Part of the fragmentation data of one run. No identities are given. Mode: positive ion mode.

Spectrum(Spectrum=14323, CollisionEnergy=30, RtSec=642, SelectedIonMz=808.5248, x=[184.073], I=[100])

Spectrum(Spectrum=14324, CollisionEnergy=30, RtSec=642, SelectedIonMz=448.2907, x=[56.402, 62.147, 62.743, 88.112, 95.347], I=[42, 46, 42, 100, 43])

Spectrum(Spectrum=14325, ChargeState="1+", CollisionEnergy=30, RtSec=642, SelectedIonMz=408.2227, x=[145.926, 150.938, 273.035, 383.302], I=[83, 90, 93, 100])

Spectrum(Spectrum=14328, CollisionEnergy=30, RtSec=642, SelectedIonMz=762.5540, x=[86.096, 120.966, 146.982, 184.073, 495.816, 578.568, 579.567, 589.521, 621.489, 702.560], I=[35, 20, 25, 100, 19, 55, 43, 54, 24, 19])

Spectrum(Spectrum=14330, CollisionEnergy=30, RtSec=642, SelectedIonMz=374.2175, x=[57.933, 88.112, 113.059, 136.851], I=[66, 100, 59, 56])

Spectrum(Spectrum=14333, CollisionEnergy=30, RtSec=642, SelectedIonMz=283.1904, x=[52.340, 56.782, 71.190, 162.627, 169.123], I=[84, 95, 100, 84, 90])

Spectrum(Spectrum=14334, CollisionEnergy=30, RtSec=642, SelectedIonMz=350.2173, x=[50.155, 101.028, 290.605, 294.755], I=[84, 82, 100, 81])

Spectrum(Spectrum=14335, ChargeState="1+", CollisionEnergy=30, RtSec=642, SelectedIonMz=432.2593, x=[78.078, 86.063, 88.112, 174.923, 213.117, 388.158], I=[31, 37, 100, 35, 44, 40])

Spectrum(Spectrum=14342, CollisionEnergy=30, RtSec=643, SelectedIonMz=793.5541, x=[86.096, 146.982, 184.073, 588.506, 609.487, 610.488, 625.516, 734.482, 793.555], I=[9, 24, 100, 6, 5, 17, 4, 8, 6])

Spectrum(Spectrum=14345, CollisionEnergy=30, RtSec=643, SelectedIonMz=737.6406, x=[184.073], I=[100])

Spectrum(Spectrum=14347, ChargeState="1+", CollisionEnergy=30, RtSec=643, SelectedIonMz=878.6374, x=[184.073, 820.573], I=[100, 5])

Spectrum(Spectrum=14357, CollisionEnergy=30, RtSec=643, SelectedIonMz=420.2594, x=[65.090, 92.919, 99.044, 374.704], I=[97, 100, 89, 80])

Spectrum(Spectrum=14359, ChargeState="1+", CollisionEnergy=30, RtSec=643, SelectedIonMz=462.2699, x=[73.298, 83.285, 84.604, 101.628, 111.081], I=[85, 67, 75, 94, 100])

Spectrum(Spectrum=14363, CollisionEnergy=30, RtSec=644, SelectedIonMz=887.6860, x=[184.073, 227.149, 256.211, 341.306, 488.288, 617.580], I=[100, 9, 9, 11, 9, 8])

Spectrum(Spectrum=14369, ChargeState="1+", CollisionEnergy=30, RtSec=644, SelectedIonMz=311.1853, x=[55.598, 61.484, 90.604, 90.801, 103.363, 131.110, 212.974, 288.573], I=[99, 92, 92, 88, 91, 95, 100, 97])

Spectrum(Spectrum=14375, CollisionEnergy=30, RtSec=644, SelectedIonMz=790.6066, x=[184.053, 184.073, 641.373, 649.515, 732.553], I=[6, 100, 4, 5, 6])

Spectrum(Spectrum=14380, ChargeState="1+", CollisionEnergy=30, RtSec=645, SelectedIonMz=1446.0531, x=[184.073, 239.772, 300.989, 396.925, 540.459, 732.556, 733.560], I=[100, 5, 4, 5, 5, 7, 7])

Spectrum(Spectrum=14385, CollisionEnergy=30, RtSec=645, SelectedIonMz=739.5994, x=[184.073, 185.077, 599.503], I=[100, 11, 13])

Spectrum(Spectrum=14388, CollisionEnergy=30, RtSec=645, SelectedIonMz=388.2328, x=[88.112, 170.337], I=[100, 42])

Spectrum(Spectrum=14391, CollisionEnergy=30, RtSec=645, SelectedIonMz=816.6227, x=[86.096, 146.982, 184.073, 633.485, 757.481], I=[7, 12, 100, 21, 5])

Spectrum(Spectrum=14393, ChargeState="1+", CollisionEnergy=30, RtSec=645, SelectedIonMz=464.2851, x=[51.983, 55.208, 61.700, 68.406, 88.583, 97.691, 100.575, 105.647], I=[78, 100, 93, 87, 84, 100, 86, 82])

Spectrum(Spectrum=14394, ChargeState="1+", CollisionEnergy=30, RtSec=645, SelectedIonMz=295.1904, x=[70.125, 91.063, 123.080], I=[86, 100, 95])

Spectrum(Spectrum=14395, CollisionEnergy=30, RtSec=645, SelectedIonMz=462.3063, x=[80.990, 88.112, 111.882, 223.214, 291.791], I=[80, 100, 76, 95, 72])

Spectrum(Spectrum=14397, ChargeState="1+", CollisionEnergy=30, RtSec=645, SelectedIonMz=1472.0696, x=[184.073, 185.077], I=[100, 14])

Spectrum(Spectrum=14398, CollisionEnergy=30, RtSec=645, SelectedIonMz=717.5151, x=[154.958, 184.073, 240.882, 277.182, 549.482, 574.487, 575.498, 576.498], I=[20, 70, 18, 18, 32, 31, 19, 100])

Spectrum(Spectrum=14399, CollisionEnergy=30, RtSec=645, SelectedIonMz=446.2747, x=[88.112, 88.998, 141.090, 162.948, 196.008, 230.949], I=[100, 47, 45, 55, 56, 54])

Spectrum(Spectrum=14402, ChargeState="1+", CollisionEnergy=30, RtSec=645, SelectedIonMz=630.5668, x=[173.081, 193.088, 521.598, 608.165], I=[100, 37, 40, 41])

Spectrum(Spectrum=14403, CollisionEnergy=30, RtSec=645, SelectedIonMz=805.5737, x=[102.055, 140.889, 146.982, 184.073, 556.096, 583.163, 589.517], I=[11, 8, 17, 100, 8, 9, 19])

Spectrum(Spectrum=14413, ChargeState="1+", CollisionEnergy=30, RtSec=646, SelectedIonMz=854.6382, x=[95.022, 170.059, 184.073, 252.781, 411.745, 449.698], I=[8, 8, 100, 7, 8, 7])

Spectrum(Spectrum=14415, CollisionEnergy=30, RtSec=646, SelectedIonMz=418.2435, x=[78.052, 88.112, 124.937], I=[61, 100, 64])

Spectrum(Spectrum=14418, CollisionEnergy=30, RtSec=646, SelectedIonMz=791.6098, x=[86.096, 146.982, 184.073, 185.077, 233.019, 262.950, 437.419, 587.505, 609.484, 733.472], I=[14, 40, 100, 9, 6, 7, 6, 17, 51, 12])

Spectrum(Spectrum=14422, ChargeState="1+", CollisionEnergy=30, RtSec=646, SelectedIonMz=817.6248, x=[146.982, 184.073, 185.077, 634.492, 635.504, 759.581], I=[13, 100, 14, 10, 6, 7])

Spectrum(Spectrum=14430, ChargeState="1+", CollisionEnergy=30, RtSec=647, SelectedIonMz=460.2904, x=[88.112, 159.066, 191.809, 262.944, 383.315, 445.228], I=[66, 94, 47, 52, 100, 53])

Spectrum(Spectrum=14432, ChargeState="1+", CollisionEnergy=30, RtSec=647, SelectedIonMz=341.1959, x=[65.724, 75.920, 195.893, 200.401, 312.779], I=[96, 95, 99, 87, 100])

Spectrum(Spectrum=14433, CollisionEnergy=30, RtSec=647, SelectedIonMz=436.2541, x=[87.008, 123.080, 142.038, 149.023, 163.143, 200.807, 210.079, 218.978], I=[28, 28, 27, 100, 33, 27, 28, 26])

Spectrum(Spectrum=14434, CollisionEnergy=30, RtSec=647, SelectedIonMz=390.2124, x=[71.086, 92.040, 149.023, 167.034, 259.993, 277.335, 370.985], I=[26, 16, 100, 22, 15, 17, 17])

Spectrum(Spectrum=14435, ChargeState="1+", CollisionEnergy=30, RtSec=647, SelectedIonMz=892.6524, x=[121.581, 123.445, 184.073, 834.615], I=[4, 4, 100, 5])

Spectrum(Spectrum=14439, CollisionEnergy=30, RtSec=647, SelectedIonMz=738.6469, x=[184.073], I=[100])

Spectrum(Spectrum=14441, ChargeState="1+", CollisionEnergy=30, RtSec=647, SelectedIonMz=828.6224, x=[184.073], I=[100])

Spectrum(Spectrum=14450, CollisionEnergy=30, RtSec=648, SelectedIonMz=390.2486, x=[149.023, 165.720, 169.085, 240.429], I=[100, 16, 16, 13])

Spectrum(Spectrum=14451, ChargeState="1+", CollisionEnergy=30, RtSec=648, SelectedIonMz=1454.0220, x=[184.074, 339.287, 561.488, 573.487, 599.505, 611.506, 780.044], I=[25, 25, 32, 81, 100, 43, 12])

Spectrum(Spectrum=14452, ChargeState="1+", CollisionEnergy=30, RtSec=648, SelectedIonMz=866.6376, x=[139.569, 164.663, 184.073, 230.357, 423.131, 611.510], I=[7, 7, 100, 6, 7, 11])

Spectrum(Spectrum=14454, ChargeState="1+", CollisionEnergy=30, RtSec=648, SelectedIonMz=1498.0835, x=[184.073, 185.077, 758.569], I=[100, 5, 6])

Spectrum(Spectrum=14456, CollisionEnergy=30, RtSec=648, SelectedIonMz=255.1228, x=[54.919, 71.948, 78.112, 139.076, 195.139, 237.187], I=[81, 69, 65, 77, 82, 100])

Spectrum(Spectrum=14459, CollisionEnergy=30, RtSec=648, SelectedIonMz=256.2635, x=[51.618, 70.379, 88.246, 95.737, 152.690, 159.265, 256.263], I=[20, 21, 19, 19, 20, 21, 100])

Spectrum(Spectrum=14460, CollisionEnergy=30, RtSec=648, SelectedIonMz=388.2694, x=[60.086, 85.935, 88.112, 158.936, 193.090, 302.674], I=[34, 41, 100, 39, 42, 42])

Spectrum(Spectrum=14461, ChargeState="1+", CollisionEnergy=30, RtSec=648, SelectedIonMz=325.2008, x=[73.362, 94.803, 206.838, 229.477], I=[89, 89, 97, 100])

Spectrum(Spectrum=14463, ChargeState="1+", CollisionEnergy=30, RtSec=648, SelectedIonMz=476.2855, x=[77.783, 88.112, 97.631, 136.146, 175.058], I=[65, 100, 73, 77, 77])

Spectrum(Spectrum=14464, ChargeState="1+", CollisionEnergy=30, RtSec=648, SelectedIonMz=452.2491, x=[69.307, 69.369, 126.889, 133.084], I=[73, 73, 100, 84])

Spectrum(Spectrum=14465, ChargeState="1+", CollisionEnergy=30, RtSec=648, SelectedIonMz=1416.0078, x=[225.732, 541.253, 562.492, 1224.161], I=[73, 87, 100, 91])

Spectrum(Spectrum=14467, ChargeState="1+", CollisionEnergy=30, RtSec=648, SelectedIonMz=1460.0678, x=[184.073, 185.077, 244.060, 758.568, 759.572, 1039.255, 1088.903], I=[100, 4, 4, 7, 6, 4, 4])

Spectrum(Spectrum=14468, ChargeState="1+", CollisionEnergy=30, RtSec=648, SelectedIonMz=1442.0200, x=[295.685, 561.487, 562.492, 599.505, 600.507, 701.293, 1085.687], I=[26, 100, 57, 74, 58, 25, 24])

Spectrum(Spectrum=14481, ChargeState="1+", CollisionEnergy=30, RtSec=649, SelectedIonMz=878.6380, x=[184.073], I=[100])

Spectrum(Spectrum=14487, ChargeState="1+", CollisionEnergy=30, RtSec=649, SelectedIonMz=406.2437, x=[81.061, 85.980, 142.034, 228.069], I=[75, 88, 99, 100])

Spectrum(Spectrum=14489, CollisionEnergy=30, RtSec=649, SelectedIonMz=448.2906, x=[88.112, 184.037, 247.911, 368.771], I=[100, 38, 42, 43])

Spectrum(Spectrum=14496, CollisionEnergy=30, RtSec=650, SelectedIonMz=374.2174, x=[58.245, 75.024, 79.477, 84.954, 107.343, 215.377], I=[93, 95, 84, 87, 91, 100])

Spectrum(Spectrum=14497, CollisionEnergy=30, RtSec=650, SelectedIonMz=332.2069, x=[61.203, 79.403, 98.739, 122.597], I=[95, 88, 100, 100])

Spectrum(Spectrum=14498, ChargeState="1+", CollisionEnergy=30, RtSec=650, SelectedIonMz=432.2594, x=[88.112, 109.102, 292.275, 301.836], I=[100, 52, 44, 41])

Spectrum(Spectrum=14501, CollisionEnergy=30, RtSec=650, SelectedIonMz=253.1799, x=[70.394, 107.258], I=[98, 100])

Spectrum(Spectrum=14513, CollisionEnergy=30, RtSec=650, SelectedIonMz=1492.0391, x=[184.073, 185.078, 327.288, 339.291, 599.502, 600.504, 611.502, 612.509, 759.574], I=[100, 7, 21, 11, 67, 5, 58, 4, 4])

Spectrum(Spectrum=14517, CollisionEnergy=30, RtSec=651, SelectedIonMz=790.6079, x=[89.652, 184.073, 242.592, 341.178], I=[13, 100, 13, 16])

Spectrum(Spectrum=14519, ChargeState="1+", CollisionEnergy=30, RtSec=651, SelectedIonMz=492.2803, x=[71.070, 72.859, 82.610, 102.127], I=[81, 76, 79, 100])

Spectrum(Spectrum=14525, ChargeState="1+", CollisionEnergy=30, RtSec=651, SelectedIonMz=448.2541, x=[50.047, 69.047, 88.112, 311.763], I=[53, 57, 100, 53])

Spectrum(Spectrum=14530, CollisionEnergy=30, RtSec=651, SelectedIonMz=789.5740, x=[103.109, 184.073, 435.265, 603.537], I=[23, 100, 25, 31])

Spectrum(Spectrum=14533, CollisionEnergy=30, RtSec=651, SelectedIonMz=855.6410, x=[146.981, 163.066, 184.073, 229.049, 263.975, 268.132, 591.568, 651.530, 673.518, 797.506], I=[66, 10, 83, 10, 9, 9, 10, 24, 100, 23])

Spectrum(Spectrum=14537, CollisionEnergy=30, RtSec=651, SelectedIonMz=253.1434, x=[55.085, 59.321, 74.799, 99.535, 158.201, 199.187], I=[92, 95, 85, 88, 88, 100])

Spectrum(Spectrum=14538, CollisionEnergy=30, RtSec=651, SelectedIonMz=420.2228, x=[97.411, 112.988, 123.418, 123.461, 215.834], I=[100, 87, 81, 89, 84])

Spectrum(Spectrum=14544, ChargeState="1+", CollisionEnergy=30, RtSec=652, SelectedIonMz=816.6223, x=[184.073, 758.563], I=[100, 8])

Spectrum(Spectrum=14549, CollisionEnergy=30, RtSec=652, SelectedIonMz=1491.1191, x=[184.073, 185.076, 327.291, 599.503, 611.505], I=[100, 6, 5, 11, 21])

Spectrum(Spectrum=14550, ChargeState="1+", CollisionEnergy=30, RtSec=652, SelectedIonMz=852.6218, x=[93.061, 102.128, 170.058, 184.074, 625.520], I=[7, 8, 19, 19, 100])

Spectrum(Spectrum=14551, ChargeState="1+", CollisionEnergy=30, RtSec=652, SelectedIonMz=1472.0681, x=[184.073, 584.570, 1059.750], I=[100, 9, 11])

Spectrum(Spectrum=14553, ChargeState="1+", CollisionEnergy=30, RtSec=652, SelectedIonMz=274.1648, x=[106.099, 113.060, 211.132, 234.094, 239.126], I=[44, 90, 47, 48, 100])

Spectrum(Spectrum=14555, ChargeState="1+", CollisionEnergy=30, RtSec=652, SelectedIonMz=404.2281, x=[72.944, 99.769, 128.562, 129.343, 193.444], I=[91, 90, 85, 94, 100])

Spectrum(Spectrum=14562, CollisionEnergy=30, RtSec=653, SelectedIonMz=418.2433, x=[55.028, 55.770, 71.517, 83.396, 88.112, 138.923, 152.331, 199.545, 250.571], I=[59, 60, 65, 73, 100, 69, 75, 65, 65])

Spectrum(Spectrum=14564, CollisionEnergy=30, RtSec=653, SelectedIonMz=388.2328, x=[68.334, 88.112, 189.211, 261.942], I=[80, 100, 75, 77])

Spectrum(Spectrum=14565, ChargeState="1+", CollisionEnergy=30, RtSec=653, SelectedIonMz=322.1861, x=[85.496, 99.355, 189.467], I=[100, 81, 88])

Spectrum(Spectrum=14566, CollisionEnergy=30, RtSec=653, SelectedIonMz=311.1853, x=[51.011, 51.068, 79.058, 117.930], I=[100, 85, 91, 94])

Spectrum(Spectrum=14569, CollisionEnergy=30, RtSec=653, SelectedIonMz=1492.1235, x=[184.073, 185.077, 265.256, 327.289, 339.289, 578.784, 599.504, 600.511, 611.502, 612.507], I=[79, 10, 6, 33, 13, 6, 100, 6, 99, 12])

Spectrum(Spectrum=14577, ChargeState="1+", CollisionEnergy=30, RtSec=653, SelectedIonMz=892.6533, x=[184.073, 834.589], I=[100, 5])

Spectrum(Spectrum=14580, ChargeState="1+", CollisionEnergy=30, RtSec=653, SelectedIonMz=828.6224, x=[184.073, 323.059, 552.168, 661.988, 770.568], I=[100, 4, 4, 5, 5])

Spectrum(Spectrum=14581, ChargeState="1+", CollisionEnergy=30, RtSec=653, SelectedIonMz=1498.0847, x=[152.007, 184.053, 184.073, 297.311, 494.677, 724.377, 758.572, 1156.451], I=[4, 6, 100, 4, 4, 5, 6, 5])

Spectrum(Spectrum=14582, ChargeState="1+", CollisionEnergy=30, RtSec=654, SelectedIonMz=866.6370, x=[124.455, 184.073], I=[4, 100])

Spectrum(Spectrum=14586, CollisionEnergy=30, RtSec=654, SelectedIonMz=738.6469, x=[184.073, 248.066], I=[100, 5])

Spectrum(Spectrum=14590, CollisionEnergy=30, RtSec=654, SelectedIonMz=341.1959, x=[70.630, 100.458, 111.371, 114.547], I=[93, 94, 93, 100])

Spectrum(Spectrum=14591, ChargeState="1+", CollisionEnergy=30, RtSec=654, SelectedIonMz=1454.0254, x=[184.075, 309.248, 390.714, 561.488, 562.491, 611.506, 612.510, 788.436, 1060.113, 1201.451], I=[29, 26, 25, 97, 44, 100, 67, 26, 25, 24])

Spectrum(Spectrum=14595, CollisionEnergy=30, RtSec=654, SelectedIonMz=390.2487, x=[72.814, 97.064, 149.023, 167.033, 176.285], I=[15, 19, 100, 17, 14])

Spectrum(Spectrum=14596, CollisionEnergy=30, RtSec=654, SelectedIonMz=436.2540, x=[56.951, 70.447, 121.587, 149.024, 157.160], I=[67, 62, 53, 100, 62])

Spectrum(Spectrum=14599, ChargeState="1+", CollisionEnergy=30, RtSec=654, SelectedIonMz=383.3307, x=[67.273, 96.680, 149.820, 197.919, 383.328], I=[27, 30, 30, 34, 100])

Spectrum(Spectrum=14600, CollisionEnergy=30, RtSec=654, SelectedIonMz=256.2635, x=[256.263], I=[100])

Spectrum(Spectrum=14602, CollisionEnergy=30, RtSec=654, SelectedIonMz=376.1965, x=[81.010, 85.067, 109.898, 128.901, 154.857, 310.736], I=[90, 88, 92, 88, 91, 100])

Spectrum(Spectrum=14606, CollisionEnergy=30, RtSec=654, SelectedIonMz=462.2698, x=[57.023, 90.124, 99.044, 212.999, 409.902], I=[88, 86, 66, 78, 100])

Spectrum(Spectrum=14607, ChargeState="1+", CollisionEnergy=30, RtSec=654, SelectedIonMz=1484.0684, x=[156.435, 184.073, 185.271, 909.979], I=[12, 100, 12, 14])

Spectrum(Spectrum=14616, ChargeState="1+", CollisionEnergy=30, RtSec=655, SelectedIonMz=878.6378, x=[184.073, 820.585], I=[100, 5])

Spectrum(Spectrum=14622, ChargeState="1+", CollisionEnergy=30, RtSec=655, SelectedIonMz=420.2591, x=[52.998, 78.924, 81.040, 89.994], I=[100, 97, 88, 97])

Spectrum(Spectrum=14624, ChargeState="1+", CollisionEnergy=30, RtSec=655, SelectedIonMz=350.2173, x=[52.979, 56.483, 56.494, 74.019, 93.239, 103.181, 256.986], I=[83, 95, 92, 100, 94, 83, 91])

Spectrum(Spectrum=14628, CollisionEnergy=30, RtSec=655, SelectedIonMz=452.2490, x=[99.044, 149.824], I=[100, 100])

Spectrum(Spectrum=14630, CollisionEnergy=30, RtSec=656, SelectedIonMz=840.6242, x=[88.112, 184.073, 186.777, 443.330, 612.505, 681.316, 763.632, 782.578], I=[6, 100, 5, 6, 9, 6, 7, 8])

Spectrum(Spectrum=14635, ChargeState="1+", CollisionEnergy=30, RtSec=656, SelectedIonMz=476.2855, x=[69.553, 73.518, 101.800, 167.763, 208.335, 222.464, 362.006], I=[96, 80, 80, 81, 86, 89, 100])

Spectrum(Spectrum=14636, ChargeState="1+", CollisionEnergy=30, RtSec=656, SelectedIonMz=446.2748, x=[51.597, 52.176, 61.442, 63.865, 82.086, 94.118, 162.597], I=[90, 91, 84, 96, 100, 83, 82])

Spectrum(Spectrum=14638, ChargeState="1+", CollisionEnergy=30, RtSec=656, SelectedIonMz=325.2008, x=[54.155, 69.718, 84.549, 101.981, 226.346], I=[82, 91, 94, 97, 100])

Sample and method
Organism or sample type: Caenorhabditis elegans
MS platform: Thermo Orbitrap ID-X Tribrid
Study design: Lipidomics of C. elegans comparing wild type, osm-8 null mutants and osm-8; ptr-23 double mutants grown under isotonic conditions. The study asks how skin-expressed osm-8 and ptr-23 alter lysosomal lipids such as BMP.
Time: day 1 adult
Medium: NGM plates with OP50, 51 mM NaCl
Method: positive mode lipidomics, C18
Genotype: wild type
Material: whole worms (day 1 adults)
Project: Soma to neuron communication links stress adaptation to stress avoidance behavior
